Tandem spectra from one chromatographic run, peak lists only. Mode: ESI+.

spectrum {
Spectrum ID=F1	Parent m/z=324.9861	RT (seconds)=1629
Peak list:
95.125	8
97.048	7
111.063	7
123.117	10
137.092	11
153.101	9
163.116	10
167.153	7
181.169	5
191.165	9
197.164	6
265.206	9
289.335	27
307.304	100
}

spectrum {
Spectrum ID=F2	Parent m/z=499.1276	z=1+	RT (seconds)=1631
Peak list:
102.905	2
128.954	3
142.012	2
178.992	2
221.034	2
233.888	2
235.994	2
338.029	3
346.826	2
366.021	6
403.734	3
405.855	2
466.450	2
499.128	100
}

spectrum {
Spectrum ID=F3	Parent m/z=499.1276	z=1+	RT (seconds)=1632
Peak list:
257.283	16
271.151	40
351.375	15
359.240	15
411.328	33
414.849	20
441.177	31
443.338	16
453.335	21
454.973	27
480.735	40
481.409	100
482.414	40
491.546	37
}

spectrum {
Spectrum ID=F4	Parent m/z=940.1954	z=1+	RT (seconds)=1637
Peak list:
339.973	11
538.242	3
548.228	2
566.188	100
584.181	34
585.965	2
853.698	5
897.557	2
918.165	4
921.782	3
923.084	7
}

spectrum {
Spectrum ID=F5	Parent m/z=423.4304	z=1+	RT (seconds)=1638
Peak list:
140.025	100
141.051	5
207.178	2
231.197	3
301.270	3
349.332	13
363.257	5
377.397	5
381.186	2
387.387	7
405.341	45
406.376	12
414.870	2
}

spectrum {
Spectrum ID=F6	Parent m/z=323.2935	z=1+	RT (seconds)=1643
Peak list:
95.085	56
97.101	35
109.101	80
113.059	100
123.080	31
123.117	80
127.075	26
137.096	28
137.132	72
151.112	28
151.148	51
155.106	28
277.289	30
323.292	72
}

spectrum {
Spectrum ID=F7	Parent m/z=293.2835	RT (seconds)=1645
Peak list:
95.085	5
97.064	4
97.101	7
109.101	11
111.117	5
123.117	11
125.096	7
128.953	11
137.132	6
149.133	5
167.143	13
191.179	10
275.273	14
293.282	100
}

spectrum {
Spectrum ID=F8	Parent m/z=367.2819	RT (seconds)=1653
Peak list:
95.113	11
109.108	7
137.145	7
151.190	8
165.165	7
191.232	8
207.220	12
283.072	6
309.098	36
331.378	23
339.659	7
340.391	23
349.351	100
350.399	14
}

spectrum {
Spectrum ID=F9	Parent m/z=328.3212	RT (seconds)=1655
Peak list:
174.966	6
212.218	7
242.945	5
251.019	23
252.060	7
252.946	30
255.136	6
268.149	13
272.271	11
282.260	7
283.262	15
293.336	12
310.291	100
311.288	93
}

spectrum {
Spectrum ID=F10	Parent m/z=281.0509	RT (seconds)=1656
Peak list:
81.015	11
109.135	8
122.992	15
125.117	8
137.116	20
151.137	14
197.067	10
205.236	10
221.190	13
225.182	8
245.308	16
246.224	13
263.205	100
264.158	68
}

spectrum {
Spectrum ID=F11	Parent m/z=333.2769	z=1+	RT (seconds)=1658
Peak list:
95.085	10
109.101	10
123.081	11
123.117	9
128.953	32
247.146	8
333.276	100
}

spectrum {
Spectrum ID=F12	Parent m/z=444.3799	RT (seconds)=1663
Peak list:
112.998	47
128.953	69
129.995	50
140.001	48
149.011	60
185.112	53
231.289	51
233.118	50
300.320	83
311.292	100
322.135	50
383.411	54
400.713	51
}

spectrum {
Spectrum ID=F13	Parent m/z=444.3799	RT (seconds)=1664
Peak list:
221.106	16
311.320	24
325.317	16
340.188	11
341.143	17
359.135	12
359.960	22
384.346	11
387.358	16
388.286	17
426.435	100
427.403	54
429.164	99
438.402	12
}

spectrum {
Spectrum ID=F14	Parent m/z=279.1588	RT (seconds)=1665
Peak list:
109.044	5
111.143	6
135.130	6
149.041	25
151.058	5
167.121	14
205.123	100
219.206	5
221.225	5
223.196	7
233.281	6
243.278	5
261.290	50
262.274	10
}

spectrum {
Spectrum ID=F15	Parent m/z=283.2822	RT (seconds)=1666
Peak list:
150.075	2
156.146	3
171.154	5
177.125	4
178.215	3
185.110	3
213.209	4
223.145	3
225.207	2
227.276	3
247.204	9
248.241	53
265.224	39
266.252	100
}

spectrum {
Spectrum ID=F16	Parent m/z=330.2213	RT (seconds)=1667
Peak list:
98.985	23
113.918	21
128.954	100
150.948	21
154.041	23
209.808	22
265.716	25
270.243	57
290.969	25
312.326	93
313.301	59
}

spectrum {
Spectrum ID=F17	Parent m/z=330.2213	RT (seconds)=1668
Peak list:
149.011	4
245.055	8
246.067	6
249.024	5
252.105	6
253.026	11
254.001	8
269.326	6
270.233	59
271.174	8
285.344	5
294.351	5
312.383	100
313.343	59
}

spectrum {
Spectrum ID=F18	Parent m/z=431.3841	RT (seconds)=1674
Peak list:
98.984	100
128.953	8
149.044	6
151.041	4
208.953	13
210.952	6
311.292	6
312.298	13
341.012	4
343.016	23
344.013	6
361.026	17
373.283	4
431.389	12
}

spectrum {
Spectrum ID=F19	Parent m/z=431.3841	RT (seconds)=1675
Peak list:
163.035	10
173.099	25
181.080	9
198.131	18
209.034	29
227.084	15
228.138	70
244.120	100
312.369	15
318.956	23
320.840	57
343.011	52
372.686	13
413.346	24
}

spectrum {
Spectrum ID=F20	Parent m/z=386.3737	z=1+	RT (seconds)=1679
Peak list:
214.030	3
218.138	5
283.153	7
297.336	4
301.092	7
326.402	8
327.304	6
328.162	8
341.325	5
342.159	4
350.410	7
351.332	6
368.384	100
369.380	39
}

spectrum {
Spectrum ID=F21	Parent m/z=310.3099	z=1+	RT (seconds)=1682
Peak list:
309.212	1
310.137	1
310.186	1
310.224	2
310.246	1
310.266	1
310.310	100
310.383	1
}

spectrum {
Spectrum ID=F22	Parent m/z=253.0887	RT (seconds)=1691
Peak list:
59.021	10
109.103	7
123.038	6
137.077	6
151.074	6
168.936	9
193.032	23
195.015	28
196.206	11
207.218	13
211.077	34
217.271	8
235.217	100
236.223	7
}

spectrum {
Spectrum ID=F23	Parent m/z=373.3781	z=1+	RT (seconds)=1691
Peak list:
96.029	18
97.073	17
121.907	20
122.081	38
128.954	67
143.150	17
248.313	21
278.995	18
323.071	18
326.342	100
371.270	24
}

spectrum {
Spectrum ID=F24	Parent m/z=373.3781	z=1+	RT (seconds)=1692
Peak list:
203.139	16
231.152	17
251.257	12
267.283	20
284.989	17
291.117	16
314.311	25
315.179	18
317.351	12
329.137	13
330.064	17
355.343	100
356.414	77
357.229	26
}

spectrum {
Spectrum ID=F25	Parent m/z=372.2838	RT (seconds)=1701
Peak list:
104.923	1
116.968	2
128.953	4
149.046	2
195.036	4
196.039	5
249.312	1
268.299	3
283.264	4
296.330	2
342.275	3
370.268	6
372.285	100
}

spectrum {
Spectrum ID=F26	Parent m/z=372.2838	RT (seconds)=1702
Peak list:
246.270	17
260.215	16
282.194	22
283.327	49
284.047	66
285.008	17
291.054	15
295.150	15
310.282	15
316.337	17
330.104	34
354.382	100
355.276	74
356.123	61
}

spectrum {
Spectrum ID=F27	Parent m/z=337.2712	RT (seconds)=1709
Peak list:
109.116	4
111.102	17
151.096	8
165.134	9
207.154	8
225.125	13
235.137	9
277.250	10
279.221	9
291.290	6
301.322	16
307.331	61
319.216	100
320.257	12
}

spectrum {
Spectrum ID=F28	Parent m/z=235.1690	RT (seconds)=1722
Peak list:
109.120	9
113.112	10
123.063	20
137.175	9
139.159	10
149.174	9
151.143	11
161.134	19
179.104	60
189.122	32
193.077	80
194.021	14
217.228	100
218.077	10
}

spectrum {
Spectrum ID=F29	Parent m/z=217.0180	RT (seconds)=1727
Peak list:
85.082	7
123.124	5
128.950	12
133.008	4
135.139	4
147.006	14
155.087	73
157.054	54
158.028	8
159.107	4
173.004	72
175.062	8
189.152	9
199.055	100
}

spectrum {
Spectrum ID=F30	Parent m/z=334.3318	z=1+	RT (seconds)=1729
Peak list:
133.050	5
149.136	6
193.145	4
237.177	5
243.277	5
250.263	5
275.097	5
276.187	12
277.287	6
291.256	11
294.259	5
316.282	13
317.321	49
334.333	100
}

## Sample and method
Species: Homo sapiens
Instrument: LTQ Orbitrap Velos
Study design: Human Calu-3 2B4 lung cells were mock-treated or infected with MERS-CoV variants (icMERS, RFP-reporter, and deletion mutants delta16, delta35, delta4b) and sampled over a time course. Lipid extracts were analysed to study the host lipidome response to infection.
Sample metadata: time: 0 hours; material: Calu-3 2B4 cells; treatment: MERS-CoV delta4b mutant infection; method: lipidomics, positive mode
Dataset: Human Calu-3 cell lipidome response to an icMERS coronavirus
